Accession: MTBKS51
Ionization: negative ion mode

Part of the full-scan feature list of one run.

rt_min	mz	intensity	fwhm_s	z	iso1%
12.64	172.834	2.7e1	17	-	-
12.64	163.872	1.2e1	6	-	-
12.65	518.977	4.1e0	3	-	-
12.66	197.814	3.1e1	12	-	-
12.66	176.865	7.1e0	3	-	-
12.67	265.152	1.0e1	4	-	-
12.67	113.930	8.1e0	6	-	-
12.68	170.836	3.5e1	19	-	-
12.68	159.873	1.4e1	7	-	-
12.69	159.868	1.2e1	6	-	-
12.71	707.463	7.1e0	5	-	-
12.71	146.943	6.1e0	4	-	-
12.72	100.936	3.0e1	7	-	-
12.73	195.816	2.5e1	6	-	-
12.73	125.876	1.8e1	6	-	-
12.73	125.925	1.5e1	4	-	-
12.73	141.871	1.0e1	7	-	-
12.74	102.952	1.8e1	8	-	-
12.74	200.861	7.7e0	4	-	-
12.74	168.840	1.8e1	3	-	-
12.74	127.872	1.4e1	3	-	-
12.74	128.927	5.1e0	6	-	-
12.75	172.835	2.8e1	16	-	-
12.76	216.854	1.1e1	6	-	-
12.76	279.161	8.1e0	4	-	-
12.77	174.835	1.9e1	6	-	-
12.78	713.189	6.1e0	5	-	-
12.79	168.983	5.1e0	3	-	-
12.80	127.877	1.5e1	5	-	-
12.80	118.992	9.1e0	6	-	-
12.80	159.877	8.7e0	5	-	-
12.81	272.800	4.8e0	4	-	-
12.83	102.950	1.7e1	6	-	-
12.83	200.856	9.1e0	5	-	-
12.83	164.836	5.1e0	4	-	-
12.83	218.867	2.2e0	4	-	-
12.84	206.980	1.3e1	5	-	-
12.84	112.987	1.2e1	8	-	-
12.84	118.015	4.1e0	10	-	-
12.85	117.928	3.0e1	19	-	-
12.85	162.986	7.1e0	4	-	-
12.85	199.857	2.0e1	5	-	-
12.85	162.844	1.9e1	9	-	-
12.85	103.926	5.1e0	4	-	-
12.86	113.929	9.1e0	8	-	-
12.87	405.282	2.8e1	5	-	-
12.87	125.873	1.4e1	4	-	-
12.87	737.507	4.1e0	6	-	-
12.88	161.870	1.6e1	7	-	-
12.88	172.873	8.3e0	5	-	-
12.89	114.933	1.0e1	4	-	-
12.89	118.906	7.4e0	4	-	-
12.91	313.179	7.5e0	4	-	-
12.91	176.860	6.1e0	4	-	-
12.93	179.840	3.0e0	5	-	-
12.94	127.870	9.1e0	4	-	-
12.94	209.833	5.1e0	6	-	-
12.94	341.736	3.0e0	4	-	-
12.95	309.179	2.2e1	6	-	-
12.95	161.863	1.3e1	3	-	-
12.96	136.884	1.6e1	4	-	-
12.96	104.924	4.1e0	7	-	-
12.97	486.294	2.1e1	13	-	-
12.97	144.929	1.1e1	5	-	-
12.98	134.897	3.3e1	4	-	-
12.98	202.938	5.1e0	4	-	-
12.98	264.172	5.1e0	6	-	-
12.99	405.272	2.4e1	9	-	-
12.99	199.803	1.3e1	4	-	-
12.99	234.822	5.1e0	3	-	-
13.00	162.986	7.4e0	6	-	-
13.00	134.995	6.1e0	3	-	-
13.01	311.173	4.3e1	15	-	-
13.01	195.816	1.5e1	8	-	-
13.01	127.875	1.1e1	3	-	-
13.01	134.985	4.1e0	7	-	-
13.01	162.843	1.7e1	6	-	-
13.01	325.199	1.2e1	3	-	-
13.01	159.871	1.2e1	4	-	-
13.01	146.942	9.7e0	4	-	-
13.01	207.835	5.1e0	4	-	-
13.02	118.897	9.1e0	3	-	-
13.02	112.989	8.1e0	3	-	-
13.04	486.286	2.3e1	7	-	-
13.04	353.201	6.1e0	4	-	-
13.05	184.862	6.5e0	4	-	-
13.06	117.929	3.2e1	11	-	-
13.06	199.852	2.4e1	4	-	-
13.06	160.845	1.4e1	5	-	-
13.07	112.983	8.1e0	4	-	-
13.08	127.878	9.5e0	4	-	-
13.08	713.202	6.1e0	3	-	-
13.09	195.815	2.3e1	5	-	-
13.09	353.220	9.1e0	3	-	-
13.09	145.931	9.1e0	4	-	-
13.11	112.988	1.3e1	4	-	-
13.12	102.948	1.4e1	7	-	-
13.12	125.926	1.8e1	7	-	-
13.13	637.155	5.1e0	5	-	-
13.14	187.981	6.1e0	3	-	-
13.15	172.836	3.1e1	10	-	-
13.15	137.008	1.9e1	6	-	-
13.15	197.814	1.7e1	3	-	-
13.16	129.936	3.7e0	5	-	-
13.17	114.934	1.2e1	6	-	-
13.17	113.928	9.4e0	5	-	-
13.17	100.933	4.3e1	27	-	-
13.17	118.899	4.1e0	4	-	-
13.18	162.990	8.5e0	4	-	-
13.18	353.218	8.0e0	3	-	-
13.18	138.870	7.1e0	4	-	-
13.19	101.937	1.2e1	5	-	-
13.20	162.844	2.0e1	5	-	-
13.21	155.876	5.1e0	3	-	-
13.22	263.167	2.8e1	6	-	-
13.23	199.854	2.2e1	9	-	-
13.23	162.981	6.9e0	5	-	-
13.23	173.868	4.1e0	5	-	-
13.23	126.933	3.0e0	4	-	-
13.23	170.834	3.3e1	5	-	-
13.23	134.893	3.1e1	4	-	-
13.23	197.811	1.7e1	5	-	-
13.23	159.871	1.2e1	4	-	-
13.23	145.929	6.8e0	2	-	-
13.24	208.824	8.1e0	4	-	-
13.26	199.808	1.4e1	7	-	-
13.26	128.933	5.1e0	3	-	-
13.27	353.206	1.0e1	5	-	-
13.27	123.907	6.1e0	5	-	-
13.28	293.179	9.1e0	3	-	-
13.28	168.836	2.3e1	5	-	-
13.28	160.844	1.9e1	10	-	-
13.28	125.873	1.6e1	7	-	-
13.28	216.855	1.2e1	7	-	-
13.28	101.930	1.1e1	3	-	-
13.28	134.996	4.1e0	4	-	-
13.28	210.822	4.1e0	3	-	-
13.29	113.930	9.0e0	7	-	-
13.30	137.008	2.5e1	5	-	-
13.30	146.943	1.1e1	3	-	-
13.31	132.869	5.1e0	4	-	-
13.33	200.862	1.5e1	4	-	-
13.33	118.899	5.1e0	4	-	-
13.33	127.861	4.9e0	4	-	-
13.33	741.462	4.8e0	5	-	-
13.33	137.894	3.0e0	2	-	-
13.34	486.293	2.4e1	5	-	-
13.34	112.990	8.7e0	6	-	-
13.34	164.840	7.1e0	3	-	-
13.34	195.811	1.6e1	4	-	-
13.34	141.873	6.1e0	5	-	-
13.35	170.837	3.3e1	10	-	-
13.35	518.972	9.1e0	6	-	-
13.36	114.939	1.6e1	7	-	-
13.38	170.841	3.2e1	5	-	-
13.38	174.868	1.4e1	7	-	-
13.38	153.877	9.5e0	5	-	-
13.39	137.013	2.3e1	8	-	-
13.41	128.931	7.1e0	8	-	-
13.42	138.897	4.6e0	3	-	-
13.43	518.952	6.1e0	5	-	-
13.43	169.885	5.1e0	3	-	-
13.44	102.946	1.5e1	8	-	-
13.44	293.185	1.3e1	7	-	-
13.44	272.796	8.1e0	6	-	-
13.44	300.878	6.1e0	4	-	-
13.45	101.932	1.3e1	3	-	-
13.45	104.929	4.1e0	5	-	-
13.46	134.896	4.0e1	36	-	-
13.46	118.929	1.2e1	5	-	-
13.46	153.872	7.1e0	4	-	-
13.46	743.498	7.1e0	3	-	-
13.47	195.807	1.4e1	6	-	-
13.47	114.937	1.4e1	5	-	-
13.47	344.869	4.1e0	4	-	-
13.48	168.841	2.4e1	10	-	-
13.48	136.894	2.4e1	13	-	-
13.48	125.874	1.0e1	10	-	-
13.48	263.172	8.1e0	7	-	-
13.50	197.861	7.8e0	4	-	-
13.50	421.230	9.1e0	3	-	-
13.50	162.984	8.1e0	7	-	-
13.51	137.008	2.4e1	9	-	-
13.51	671.612	4.1e0	4	-	-
13.52	118.903	9.7e0	4	-	-
13.52	163.862	6.1e0	4	-	-
13.53	206.828	3.0e0	4	-	-
13.54	311.172	2.7e1	9	-	-
13.54	162.843	1.2e1	8	-	-
13.55	170.839	3.9e1	6	-	-
13.55	125.930	1.8e1	11	-	-
13.55	102.950	1.2e1	8	-	-
13.55	184.864	9.2e0	4	-	-
13.56	405.271	3.1e1	8	-	-
13.56	1718.930	3.0e0	4	-	-
13.56	325.191	2.3e1	13	-	-
13.56	137.011	2.2e1	9	-	-
13.56	199.857	2.0e1	3	-	-
13.57	200.860	1.5e1	6	-	-
13.57	134.995	6.1e0	3	-	-
13.58	144.923	1.6e1	5	-	-
13.59	174.833	1.6e1	4	-	-
13.60	118.901	8.1e0	8	-	-
13.61	170.836	3.5e1	6	-	-
13.61	117.926	2.6e1	4	-	-
13.61	161.869	1.3e1	12	-	-
13.61	293.184	7.1e0	2	-	-
13.61	112.988	1.1e1	17	-	-
13.61	104.931	4.1e0	5	-	-
13.61	173.836	3.0e0	5	-	-
13.63	197.815	1.4e1	3	-	-
13.64	160.844	1.0e1	5	-	-
13.64	141.871	4.1e0	6	-	-
13.65	172.835	3.2e1	14	-	-
13.65	195.817	1.2e1	6	-	-
13.65	129.940	5.1e0	5	-	-
13.66	159.870	1.1e1	6	-	-
13.66	127.872	8.1e0	4	-	-
13.66	316.881	5.1e0	5	-	-
13.66	142.945	4.1e0	4	-	-
13.67	162.992	6.1e0	4	-	-
13.67	102.938	1.4e1	3	-	-
13.68	113.931	9.8e0	10	-	-
13.69	485.291	4.3e1	11	-	-
13.69	293.185	1.1e1	4	-	-
13.69	169.886	8.1e0	5	-	-
13.71	353.208	1.3e1	5	-	-
13.71	161.871	1.2e1	8	-	-
13.71	101.932	6.7e0	5	-	-
13.72	144.926	1.3e1	4	-	-
13.72	178.978	4.1e0	6	-	-
13.72	135.895	7.1e0	4	-	-
13.73	405.280	3.5e1	4	-	-
13.74	306.758	5.1e0	3	-	-
13.75	234.828	6.8e0	3	-	-
13.76	117.931	3.4e1	16	-	-
13.76	125.867	5.8e0	4	-	-
13.77	102.949	1.3e1	6	-	-
13.77	368.976	5.1e0	4	-	-
13.77	789.205	3.0e0	4	-	-
13.78	353.214	1.5e1	2	-	-
13.78	208.831	9.1e0	5	-	-
13.78	195.814	9.1e0	6	-	-
13.78	406.283	6.1e0	4	-	-
13.78	197.813	1.5e1	2	-	-
13.78	263.173	8.7e0	4	-	-
13.79	118.991	4.1e0	3	-	-
13.80	170.838	3.5e1	10	-	-
13.80	128.938	8.1e0	4	-	-
13.80	272.797	8.1e0	3	-	-
13.80	465.314	7.1e0	4	-	-
13.80	309.178	7.1e0	4	-	-
13.80	183.859	6.1e0	9	-	-
13.80	155.873	4.1e0	3	-	-
13.81	134.896	4.3e1	19	-	-
13.81	117.928	3.4e1	9	-	-
13.81	137.009	2.4e1	6	-	-
13.81	144.925	1.8e1	9	-	-
13.81	125.875	7.5e0	6	-	-
13.81	120.903	7.5e0	4	-	-
13.81	210.827	7.1e0	8	-	-
13.82	199.857	2.8e1	6	-	-
13.83	683.488	8.1e0	5	-	-
13.83	136.896	2.8e1	6	-	-
13.83	293.189	1.1e1	3	-	-
13.83	163.866	6.1e0	7	-	-
13.84	216.858	1.3e1	9	-	-
13.85	705.463	1.0e1	8	-	-
13.85	679.455	3.0e0	4	-	-
13.86	137.010	2.2e1	8	-	-
13.87	114.936	1.2e1	6	-	-
13.88	168.838	2.7e1	11	-	-
13.89	170.835	3.1e1	4	-	-
13.89	161.868	9.3e0	4	-	-
13.89	339.202	9.1e0	4	-	-
13.89	925.235	5.1e0	5	-	-
13.89	104.934	5.1e0	3	-	-
13.90	485.282	4.2e1	6	-	-
13.90	311.179	1.1e1	4	-	-
13.90	300.874	6.1e0	4	-	-
13.91	112.987	1.2e1	9	-	-
13.91	265.154	9.1e0	5	-	-
13.91	125.871	4.1e0	9	-	-
13.92	353.211	1.5e1	11	-	-
13.92	123.905	1.1e1	6	-	-
13.92	162.838	1.0e1	5	-	-
13.92	135.902	7.1e0	3	-	-
13.92	155.869	7.1e0	3	-	-
13.93	101.932	1.4e1	5	-	-
13.93	183.864	6.7e0	3	-	-
13.94	199.851	2.8e1	7	-	-
13.94	197.813	1.9e1	4	-	-
13.94	132.869	5.1e0	5	-	-
13.95	199.854	3.1e1	14	-	-
13.95	144.923	1.8e1	5	-	-
13.96	160.848	7.9e0	3	-	-
13.97	161.872	1.1e1	5	-	-
13.97	317.778	4.1e0	4	-	-
13.98	325.189	2.5e1	3	-	-
13.98	162.845	1.4e1	6	-	-
13.98	265.149	9.1e0	4	-	-
14.00	184.858	8.3e0	3	-	-
14.00	683.481	1.1e1	3	-	-
14.00	161.869	1.0e1	6	-	-
14.01	316.872	5.1e0	5	-	-
14.02	168.840	3.0e1	10	-	-
14.02	118.929	1.4e1	5	-	-
14.03	117.931	3.5e1	12	-	-
14.03	311.173	1.0e1	4	-	-
14.03	189.861	8.4e0	5	-	-
14.04	405.274	2.9e1	9	1	28
14.04	146.942	5.1e0	6	-	-
14.05	170.838	3.7e1	13	-	-
14.05	208.824	1.3e1	4	-	-
14.05	925.225	5.1e0	5	-	-
14.06	195.811	1.0e1	4	-	-
14.08	113.926	1.5e1	9	-	-
14.08	112.983	1.1e1	4	-	-
14.08	171.875	3.0e0	4	-	-
14.09	172.837	2.9e1	5	-	-
14.09	486.284	1.1e1	2	-	-
14.09	657.627	4.1e0	5	-	-
14.10	136.897	2.3e1	6	-	-
14.10	325.193	3.5e1	9	-	-
14.10	125.931	2.5e1	28	-	-
14.11	485.288	3.9e1	12	-	-
14.11	197.859	1.1e1	5	-	-
14.11	184.872	9.4e0	3	-	-
14.12	201.854	9.0e0	5	-	-
14.12	110.896	3.0e0	4	-	-
14.13	187.852	7.1e0	5	-	-
14.14	325.185	3.7e1	4	-	-
14.14	136.890	2.4e1	5	-	-
14.14	353.210	1.4e1	4	-	-
14.14	132.866	7.1e0	4	-	-
14.14	160.844	6.1e0	4	-	-
14.15	405.279	2.8e1	4	-	-
14.15	101.932	1.7e1	6	-	-
14.15	137.014	1.7e1	3	-	-
14.16	112.988	1.5e1	13	-	-
14.16	160.850	1.1e1	11	-	-
14.16	741.487	7.1e0	3	-	-
14.16	401.799	4.1e0	5	-	-
14.16	283.782	3.0e0	6	-	-
14.16	812.432	3.0e0	5	-	-
14.17	161.864	1.1e1	7	-	-
14.17	123.904	1.0e1	4	-	-
14.18	353.200	1.3e1	7	-	-
14.18	709.496	8.1e0	4	-	-
14.18	155.868	5.1e0	4	-	-
14.19	172.838	3.6e1	6	-	-
14.19	681.472	1.0e1	7	-	-
14.20	159.874	1.2e1	2	-	-
14.20	183.861	9.1e0	4	-	-
14.21	741.474	9.1e0	6	-	-
14.22	183.021	6.1e0	3	-	-
14.23	114.941	1.9e1	4	-	-
14.23	197.864	9.0e0	6	-	-
14.24	199.857	2.6e1	3	-	-
14.25	200.862	2.0e1	5	-	-
14.25	469.286	3.0e0	4	-	-
14.26	465.322	1.0e1	5	-	-
14.26	1987.716	5.1e0	3	-	-
14.27	707.470	1.1e1	7	-	-
14.27	184.856	9.1e0	7	-	-
14.27	162.842	5.9e0	4	-	-
14.28	485.291	3.0e1	7	-	-
14.28	144.922	2.2e1	5	-	-
14.28	174.830	1.3e1	8	-	-
14.28	637.150	1.1e1	4	-	-
14.29	174.865	2.1e1	4	-	-
14.29	926.460	3.0e0	6	-	-
14.30	125.929	2.1e1	13	-	-
14.30	210.834	7.1e0	5	-	-
14.31	183.008	5.1e0	5	-	-
14.32	137.012	2.0e1	10	-	-
14.32	113.929	1.4e1	8	-	-
14.32	311.179	8.1e0	6	-	-
14.33	486.301	7.1e0	5	-	-
14.33	200.855	2.2e1	5	-	-
14.33	216.854	1.4e1	8	-	-
14.33	112.990	1.4e1	6	-	-
14.33	713.184	1.3e1	8	-	-
14.34	101.925	1.3e1	4	-	-
14.34	300.890	6.1e0	4	-	-
14.35	705.452	7.1e0	4	-	-
14.35	496.733	5.8e0	3	-	-
14.36	136.891	2.4e1	8	-	-
14.36	197.805	9.1e0	3	-	-
14.36	123.905	8.1e0	5	-	-
14.37	145.925	5.1e0	4	-	-
14.38	172.832	2.5e1	5	-	-
14.38	234.815	7.8e0	5	-	-
14.38	353.208	1.2e1	5	-	-
14.39	485.297	3.7e1	4	-	-
14.39	170.837	3.5e1	6	-	-
14.39	308.749	5.1e0	7	-	-
14.41	308.757	7.1e0	5	-	-
14.41	178.866	6.5e0	6	-	-
14.42	199.856	4.0e1	13	-	-
